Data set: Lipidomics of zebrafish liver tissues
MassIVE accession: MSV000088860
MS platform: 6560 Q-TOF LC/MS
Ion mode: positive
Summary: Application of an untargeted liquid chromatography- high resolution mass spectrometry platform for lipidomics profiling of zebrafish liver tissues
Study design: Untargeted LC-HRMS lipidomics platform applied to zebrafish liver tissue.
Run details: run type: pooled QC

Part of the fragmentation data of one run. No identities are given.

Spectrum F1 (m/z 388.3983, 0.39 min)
388.3948 (100), 352.8594 (12), 89.0573 (11), 371.1850 (11), 107.0826 (8), 371.2232 (5)

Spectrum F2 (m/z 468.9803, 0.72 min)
304.9698 (100), 222.9679 (21), 409.2168 (17), 386.9709 (13), 64.9774 (9), 344.9790 (9), 104.9912 (8), 198.1663 (7), 297.0895 (6), 209.1131 (5), 221.1394 (5), 305.9657 (5), 246.9470 (4), 337.1264 (3)

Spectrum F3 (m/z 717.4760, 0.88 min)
717.4682 (100), 113.0618 (29), 608.8580 (9), 274.9018 (8), 399.2138 (6), 700.0213 (5)

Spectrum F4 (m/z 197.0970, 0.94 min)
140.0728 (100), 197.0930 (34), 111.0787 (30), 151.0716 (29), 139.0684 (13)

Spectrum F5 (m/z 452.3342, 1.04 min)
100.1120 (100), 328.7922 (49), 336.2244 (42), 227.1759 (41), 256.1784 (37), 158.0830 (29), 79.0534 (23), 169.0986 (23), 234.1980 (23), 334.9284 (21), 210.1452 (17), 313.2809 (16), 229.1546 (16), 157.0965 (13), 313.2498 (6)

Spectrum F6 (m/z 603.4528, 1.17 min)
313.2177 (100), 459.3238 (21), 521.8362 (12), 314.2157 (12), 251.1254 (9), 314.2530 (8), 525.8882 (5), 603.4607 (4), 514.8139 (3)

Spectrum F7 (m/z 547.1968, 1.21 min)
256.9647 (100), 485.1021 (25), 547.1983 (15), 473.0009 (14), 361.0693 (12), 313.1619 (11)

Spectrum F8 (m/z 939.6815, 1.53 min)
434.3204 (100), 452.3291 (83), 416.3086 (76), 470.3411 (35), 415.3053 (23), 341.2783 (20), 809.4578 (19), 453.3343 (18), 158.0788 (13), 435.3189 (12), 342.2793 (11), 433.3139 (9), 417.3127 (9), 227.1409 (8), 508.2963 (5), 919.2120 (3), 471.3487 (3), 301.1618 (3), 453.2015 (3)

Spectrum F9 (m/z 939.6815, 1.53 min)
470.3405 (100), 434.3212 (82), 939.6712 (62), 452.3288 (53), 416.3109 (10), 341.2754 (10), 417.3106 (7), 471.3447 (6), 211.1393 (6), 435.3178 (5), 131.0784 (4), 263.1780 (4), 340.2643 (4), 813.1452 (4), 471.1808 (3), 415.2975 (3), 227.1395 (3), 433.3162 (3), 452.9586 (2), 451.3239 (2), 434.9507 (1)

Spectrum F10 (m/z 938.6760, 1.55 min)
434.3194 (100), 452.3303 (71), 470.3408 (49), 416.3098 (44), 341.2751 (28), 415.3017 (24), 433.3127 (11), 115.0737 (9), 849.0700 (8), 752.5919 (7), 451.3232 (5), 909.1089 (5), 469.3277 (5), 323.2673 (4), 909.8414 (4), 429.2839 (4), 435.3161 (3), 415.9153 (3), 464.8941 (2), 416.7191 (2), 453.0229 (1)

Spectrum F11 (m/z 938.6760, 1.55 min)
470.3432 (100), 434.3204 (89), 452.3288 (78), 415.3010 (31), 397.2921 (14), 451.3241 (13), 416.3115 (8), 210.1406 (8), 469.2065 (5), 469.3289 (5)

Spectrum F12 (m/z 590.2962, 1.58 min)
590.2884 (100), 530.2659 (69), 121.0490 (44), 434.3115 (16), 100.1115 (13), 452.3339 (7), 109.0629 (6), 264.1506 (5)

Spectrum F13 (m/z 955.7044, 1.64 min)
470.3392 (100), 434.3204 (52), 452.3250 (41), 939.6713 (40), 415.3027 (18), 917.1482 (11), 647.1765 (9), 416.3113 (8), 482.5282 (8), 818.1736 (8), 469.3297 (8), 433.3116 (7), 425.4073 (7), 451.4894 (5), 938.6653 (4)

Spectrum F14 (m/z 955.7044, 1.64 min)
939.6747 (100), 452.3297 (52), 470.3435 (46), 434.3196 (39), 379.0286 (18), 199.1135 (13), 875.3820 (12), 469.3301 (9), 938.6496 (7), 452.6988 (6), 878.8915 (5)

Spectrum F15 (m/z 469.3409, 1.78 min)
416.3084 (100), 434.3214 (68), 415.3035 (44), 158.0799 (38), 341.2722 (31), 211.1440 (13), 437.2278 (12), 210.1107 (11), 297.2460 (11), 323.2665 (9), 250.1464 (9), 242.2004 (7), 229.1863 (7), 359.2879 (6), 452.3223 (4)

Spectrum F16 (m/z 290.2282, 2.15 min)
85.0284 (100), 140.1167 (15), 209.1193 (14), 199.0979 (11), 151.1085 (8), 104.9898 (5), 273.1325 (3), 210.9576 (3)

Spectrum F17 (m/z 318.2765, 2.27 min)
85.0287 (100), 81.0688 (52), 245.1888 (39), 155.1423 (29), 257.1734 (25), 255.1202 (23), 263.0580 (23), 97.0647 (19)

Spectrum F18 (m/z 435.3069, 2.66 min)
435.3035 (100), 209.1151 (36), 96.0905 (26), 99.0424 (16), 400.9805 (16), 347.1944 (11), 159.1181 (9), 376.8607 (8), 150.0547 (6), 113.0614 (4), 417.3099 (3), 210.0796 (3)

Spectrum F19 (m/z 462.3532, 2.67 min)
462.3485 (100), 197.0778 (16), 119.0844 (15), 81.0697 (9), 216.9501 (6)

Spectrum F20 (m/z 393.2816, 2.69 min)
376.2605 (100), 292.2001 (34), 377.2577 (30), 203.1374 (28), 150.0974 (24), 315.9301 (14), 191.1077 (13), 334.9203 (13), 349.2333 (9), 98.9731 (9), 107.9658 (6), 133.0836 (5), 393.2787 (4)

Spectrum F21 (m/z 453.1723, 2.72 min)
453.1686 (100), 69.0324 (17), 191.1029 (17), 435.3189 (13), 243.1240 (13), 167.0694 (11), 322.1382 (10), 159.0662 (8), 137.0582 (8), 89.0622 (7), 143.0688 (7), 139.0730 (7), 416.3048 (7), 107.0861 (6), 369.1864 (6), 444.8441 (6), 380.2612 (5), 181.0827 (3)

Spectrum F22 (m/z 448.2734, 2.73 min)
73.0643 (100), 191.1058 (39), 135.0802 (25), 123.0767 (15), 340.1541 (10), 280.1745 (8), 99.0800 (8), 300.0469 (5), 173.0944 (5), 192.1116 (5), 389.3093 (3)

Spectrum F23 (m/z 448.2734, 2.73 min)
191.1075 (100), 73.0660 (59), 135.0800 (44), 141.0902 (32), 192.1087 (24), 413.2483 (18), 173.0928 (17), 104.9898 (16), 324.1661 (15), 430.2658 (12), 67.0538 (12), 111.0439 (11), 209.1322 (8), 323.1639 (8)

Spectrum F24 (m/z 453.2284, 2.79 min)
453.2239 (100), 80.9513 (39), 227.0830 (29), 85.0296 (17), 354.2874 (8), 392.2715 (8), 345.1429 (5)

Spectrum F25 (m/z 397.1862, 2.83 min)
397.1859 (100), 195.1231 (15), 240.1553 (14), 183.0636 (12), 365.1690 (10), 123.0416 (10), 177.1128 (8), 221.1517 (8), 253.1425 (8), 169.0865 (7), 151.1465 (7), 303.2348 (3), 302.1980 (2)

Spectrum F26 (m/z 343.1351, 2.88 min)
240.2321 (100), 343.1305 (68), 76.9048 (12), 95.0477 (7), 101.0966 (6), 231.1734 (5), 97.0630 (4), 255.1146 (3), 149.1313 (2), 159.0807 (2)

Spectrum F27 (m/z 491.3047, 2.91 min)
331.2623 (100), 147.0609 (76), 175.0704 (18)

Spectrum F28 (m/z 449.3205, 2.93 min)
449.3186 (100), 157.0242 (12), 277.1358 (12), 351.1327 (12), 431.3011 (11), 306.1555 (9), 231.1365 (8), 284.9485 (6), 73.0471 (4), 257.0822 (3)

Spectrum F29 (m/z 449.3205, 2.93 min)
449.3185 (100), 171.0987 (12), 308.9639 (7), 135.0800 (7), 111.0815 (6), 192.1054 (6), 409.0880 (5), 368.2428 (5), 209.1136 (4), 165.0912 (4), 147.0756 (4), 191.1065 (4), 235.0883 (2)

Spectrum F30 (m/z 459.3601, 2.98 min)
459.3571 (100), 423.2129 (17), 259.1117 (12), 181.0828 (12), 294.9061 (9), 371.1847 (5), 321.2190 (5), 423.3411 (5), 296.0506 (4), 137.0549 (4)

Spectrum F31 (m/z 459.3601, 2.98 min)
459.3546 (100), 86.0695 (9), 363.3080 (7), 115.0747 (4), 443.2595 (3), 415.2122 (3), 89.0606 (1)

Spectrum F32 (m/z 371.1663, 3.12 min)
268.2653 (100), 289.1518 (29), 105.0713 (23), 90.0653 (19), 233.0935 (19), 177.0291 (19), 290.1607 (17), 201.0887 (17), 265.1021 (16), 212.2135 (15), 104.9948 (9), 73.0475 (7), 319.0975 (6)

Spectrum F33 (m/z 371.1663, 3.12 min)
371.1637 (100), 289.1571 (20), 268.2637 (17), 227.1746 (6), 197.0795 (6), 233.0937 (5), 332.2365 (3), 290.1555 (2), 339.1935 (2)

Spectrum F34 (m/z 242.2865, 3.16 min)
242.2844 (100), 155.0653 (6), 200.1100 (2)

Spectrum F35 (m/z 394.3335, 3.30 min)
133.1234 (100), 88.0465 (54), 195.1256 (46), 335.2207 (35), 133.0074 (30), 313.2120 (24), 376.9227 (23), 227.1976 (20)

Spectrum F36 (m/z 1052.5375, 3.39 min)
227.0846 (100), 795.3678 (47), 325.1809 (30), 849.4711 (26), 183.0582 (25), 511.2497 (20), 565.3170 (19), 191.1059 (17), 228.0855 (11), 282.1781 (11), 281.1706 (11), 762.9698 (10), 641.3657 (9), 135.0797 (8), 835.4001 (7), 566.3064 (7), 552.2580 (5), 73.0647 (5), 475.2414 (3), 933.5786 (3)

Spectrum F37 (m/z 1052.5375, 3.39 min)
1035.4946 (100), 565.3130 (49), 795.3687 (43), 511.2140 (30), 849.4492 (24), 145.0609 (20), 1036.5009 (18), 1052.5363 (15), 1031.8564 (14), 227.0815 (13), 457.2351 (13), 809.4328 (12), 1004.4672 (12), 1035.6270 (11), 995.2722 (10), 281.1746 (10), 810.4354 (9), 325.1852 (8), 741.3741 (8), 1000.4915 (8), 67.0166 (8), 1018.5833 (7)

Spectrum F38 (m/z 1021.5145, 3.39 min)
1021.5074 (100), 818.3299 (10), 191.1070 (10), 562.3016 (8), 535.3036 (8), 667.4535 (7), 263.1510 (6), 648.1906 (3)

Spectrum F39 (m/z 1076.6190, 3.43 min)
251.1639 (100), 281.1743 (41), 819.4422 (25), 565.3165 (24), 135.0794 (21), 609.3160 (19), 566.3142 (15), 608.3755 (12), 741.3740 (11), 850.4468 (11), 327.1943 (11), 723.4401 (10), 849.4526 (10), 535.3105 (10), 493.2549 (10), 971.6514 (7), 282.1815 (7), 611.3403 (7), 325.1787 (7), 1059.5690 (7), 283.1509 (7), 566.6780 (5)

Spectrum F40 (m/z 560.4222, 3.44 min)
89.0591 (100), 525.8935 (89), 215.1998 (76), 443.2687 (71), 257.0601 (71), 145.0865 (58), 133.0840 (46), 373.2313 (41)

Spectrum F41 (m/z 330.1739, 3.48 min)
248.1667 (100), 104.9909 (27), 173.0842 (10), 149.0970 (8), 137.1299 (8), 249.1740 (4)

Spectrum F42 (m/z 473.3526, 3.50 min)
248.1687 (100), 473.3469 (55), 71.0862 (48), 205.0823 (8)

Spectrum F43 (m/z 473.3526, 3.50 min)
248.1678 (100), 473.3456 (64), 332.3193 (11), 87.0421 (8), 210.1254 (8), 72.0870 (7), 331.9045 (7), 137.0575 (6), 264.0693 (5), 359.2297 (5), 392.2918 (3), 387.1365 (2)

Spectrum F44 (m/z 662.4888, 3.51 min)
662.4813 (100), 581.0956 (19), 581.2869 (19), 131.0717 (17), 132.9858 (15), 460.2079 (12), 610.9870 (11), 518.1385 (11), 584.3197 (10), 357.1238 (6), 343.1732 (4)

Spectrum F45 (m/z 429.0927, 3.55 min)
73.0466 (100), 341.0220 (62), 144.9634 (52), 76.0739 (45), 81.0679 (33), 141.1004 (29), 91.0538 (17), 89.0573 (11), 267.0167 (7)

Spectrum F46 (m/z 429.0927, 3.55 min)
83.0860 (100), 69.0678 (95), 296.2950 (90), 207.0340 (75), 225.1478 (71), 341.0144 (58), 289.2123 (57), 371.2661 (48), 100.1106 (45), 401.3059 (38), 342.0146 (37), 346.9514 (25), 146.9110 (16)

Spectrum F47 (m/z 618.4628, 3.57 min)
618.4569 (100), 271.0968 (41), 71.0855 (24), 266.1699 (18), 91.0523 (13), 341.2682 (11), 411.1995 (11), 536.1693 (11), 145.1214 (9), 265.2165 (9), 286.3015 (9), 497.1759 (6)

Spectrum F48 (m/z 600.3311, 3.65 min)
518.3224 (100), 437.2040 (23), 104.1065 (23), 519.3226 (17), 415.2553 (11), 540.2997 (8), 117.0906 (6), 539.7348 (5), 583.4418 (5), 460.2526 (5), 257.2407 (4), 567.3423 (4), 76.0769 (4), 284.2679 (3), 540.7390 (2), 459.5500 (1)

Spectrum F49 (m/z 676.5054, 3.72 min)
676.4985 (100), 87.0452 (14), 117.0901 (11), 184.0733 (7), 633.9422 (6), 461.2809 (4), 285.1482 (4), 595.1774 (4), 513.2734 (4), 360.1731 (2), 616.2823 (2)

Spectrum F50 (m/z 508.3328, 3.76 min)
466.2936 (100), 465.2834 (23), 346.3318 (17), 448.2819 (10), 120.9668 (9), 73.0634 (6), 195.0010 (5), 281.1710 (4), 508.3302 (4), 82.0759 (3), 367.3121 (3), 136.0814 (2), 345.3181 (2), 191.1062 (2), 368.3122 (2), 71.0829 (2), 173.0938 (2), 476.3712 (2), 447.2778 (1), 491.0489 (1)

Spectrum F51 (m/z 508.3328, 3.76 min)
466.2913 (100), 251.1663 (48), 508.3253 (32), 465.2823 (24), 448.2794 (24), 447.2792 (13), 346.3331 (9), 179.0646 (9), 209.1859 (8), 209.1156 (7), 173.0939 (6), 426.2646 (4), 281.1669 (3), 368.3115 (3), 262.9293 (3), 300.1257 (3)

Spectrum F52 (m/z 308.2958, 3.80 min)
308.2916 (100), 87.0428 (21), 151.0987 (20), 291.2130 (12), 195.0984 (11)

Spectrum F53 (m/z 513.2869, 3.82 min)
513.2795 (100), 327.2013 (25), 90.0610 (17), 184.0751 (10), 264.9303 (5)

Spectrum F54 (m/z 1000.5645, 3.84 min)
175.1103 (100), 983.5235 (62), 565.3134 (28), 299.1643 (26), 984.5256 (16), 743.3948 (15), 147.0803 (15), 459.2462 (14), 339.1967 (7), 611.3296 (7), 742.3409 (6), 970.8488 (6), 457.2245 (6), 325.1845 (5), 741.3773 (5), 286.1465 (4), 135.0760 (4), 922.4966 (3), 809.4131 (2)

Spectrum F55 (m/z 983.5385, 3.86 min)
175.1112 (100), 73.0641 (39), 174.0986 (36), 192.1107 (35), 191.1065 (33), 743.3767 (23), 901.7526 (19), 135.0804 (18), 323.1426 (18), 457.1251 (15), 630.7545 (13), 459.2539 (12), 849.4460 (9), 325.1794 (8), 877.4293 (7), 129.0683 (5), 325.9251 (5)

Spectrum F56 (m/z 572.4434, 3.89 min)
89.0594 (100), 133.0838 (47), 100.0443 (29), 90.0616 (20), 125.0194 (18), 95.0833 (15), 87.0474 (14), 227.0865 (14), 454.2291 (10), 336.1952 (8), 310.9030 (5), 107.0691 (4), 265.1061 (4)

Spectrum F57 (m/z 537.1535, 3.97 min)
355.0700 (100), 266.9962 (72), 223.0612 (49), 73.0462 (43), 221.0830 (39), 267.9955 (29), 74.0498 (21), 281.0476 (20), 356.0753 (13), 267.9559 (13), 111.1168 (12), 342.0143 (10), 339.0395 (8), 281.1725 (8), 224.0614 (5), 343.0170 (4)

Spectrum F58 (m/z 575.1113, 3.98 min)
575.1050 (100), 489.0453 (9), 532.7308 (8), 493.2072 (7), 557.4031 (5), 429.1681 (4), 543.2756 (4), 494.0652 (2)

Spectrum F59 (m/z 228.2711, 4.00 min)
228.2691 (100), 83.0624 (22), 97.0271 (12), 109.1007 (9)

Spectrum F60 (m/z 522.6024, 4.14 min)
522.5969 (100), 184.0737 (31), 299.1452 (22), 73.0633 (17), 73.0451 (10), 147.0595 (9), 103.0361 (7), 480.2672 (6)

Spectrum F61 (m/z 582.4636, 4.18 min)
283.2640 (100), 73.0633 (26), 327.2891 (16), 99.0433 (16), 358.9969 (14), 327.1966 (13), 375.0029 (11), 177.1102 (5)

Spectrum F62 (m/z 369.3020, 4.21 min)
324.3237 (100), 149.0946 (54), 325.3295 (41), 95.0871 (29)

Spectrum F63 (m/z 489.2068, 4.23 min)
453.2180 (100), 145.0841 (56), 309.2752 (48), 211.0926 (37), 89.0604 (25), 429.2832 (21), 190.1148 (13)
